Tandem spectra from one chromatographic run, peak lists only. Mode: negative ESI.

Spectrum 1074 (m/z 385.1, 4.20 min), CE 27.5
strong (>30%): 305.0
medium (5-30%): 306.1

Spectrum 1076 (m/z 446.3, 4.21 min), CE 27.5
strong (>30%): 273.2 402.3 428.2
medium (5-30%): 127.9 146.0 262.2 316.4 317.2 401.4 403.4 407.0 427.3 429.1
weak (<5%): 274.3

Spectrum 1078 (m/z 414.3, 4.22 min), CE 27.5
strong (>30%): 339.3 352.3 355.1 370.4 396.4 397.3
medium (5-30%): 277.1 321.3 333.1 338.2 340.2 353.4 356.0 357.3 369.0 371.3 395.2
weak (<5%): 294.3

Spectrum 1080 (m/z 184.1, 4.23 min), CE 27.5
strong (>30%): 89.1 139.1 165.1
medium (5-30%): 69.0 73.1 92.9 109.0 112.9 122.8 125.2 137.1 140.1 141.0 155.1 166.3 183.9
weak (<5%): 150.5 167.1

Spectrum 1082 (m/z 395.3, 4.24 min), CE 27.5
strong (>30%): 309.2 351.0 352.3 359.0 377.2
medium (5-30%): 154.1 171.1 194.7 197.0 237.4 243.3 245.1 250.1 255.2 269.0 283.3 289.0 290.0 291.5 298.3 316.5 322.2 324.3 325.2 326.0 332.5 333.1 348.1 350.1 353.3 364.6 365.3 375.3 376.1 378.4 393.1

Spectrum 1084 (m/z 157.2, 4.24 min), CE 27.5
strong (>30%): 157.0
medium (5-30%): 113.1
weak (<5%): 60.9 98.9 111.0 112.0 124.9 138.9

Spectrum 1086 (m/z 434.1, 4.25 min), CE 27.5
strong (>30%): 390.2

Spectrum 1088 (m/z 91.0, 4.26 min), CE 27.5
strong (>30%): 91.0
medium (5-30%): 58.9 71.0
weak (<5%): 89.0

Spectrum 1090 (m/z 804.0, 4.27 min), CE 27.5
strong (>30%): 763.4 773.4 779.3 783.4 789.4 793.9
medium (5-30%): 725.5 735.4 744.8 757.7 767.3 769.8 771.0 780.2 781.7 784.1 784.8 785.5 786.5 788.1 790.3
weak (<5%): 734.6

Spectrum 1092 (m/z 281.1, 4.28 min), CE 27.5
strong (>30%): 263.2

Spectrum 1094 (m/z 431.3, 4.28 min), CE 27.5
strong (>30%): 160.1
medium (5-30%): 161.0 162.1 170.9 212.9 244.1 288.2 304.0 305.2 310.3 314.4 325.2 368.9 386.3 387.1 388.2 390.9 400.5 411.9 413.3 414.3
weak (<5%): 303.3 315.2 358.3 398.0

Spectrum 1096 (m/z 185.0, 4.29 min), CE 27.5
strong (>30%): 89.0 140.1 141.1 167.2 185.1
medium (5-30%): 68.9 97.1 114.9 123.1 126.1 126.9 137.1 138.8 157.0 165.6 166.5
weak (<5%): 90.0 129.2 153.0

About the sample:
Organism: Rattus norvegicus
MS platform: Thermo Q Exactive Orbitrap
Study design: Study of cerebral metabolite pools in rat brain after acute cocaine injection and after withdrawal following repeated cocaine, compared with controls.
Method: negative mode, reversed phase C18-PFP
Material: brain tissue
Sample: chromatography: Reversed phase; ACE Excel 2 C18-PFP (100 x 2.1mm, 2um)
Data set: Cocaine administration and withdrawal
Accession: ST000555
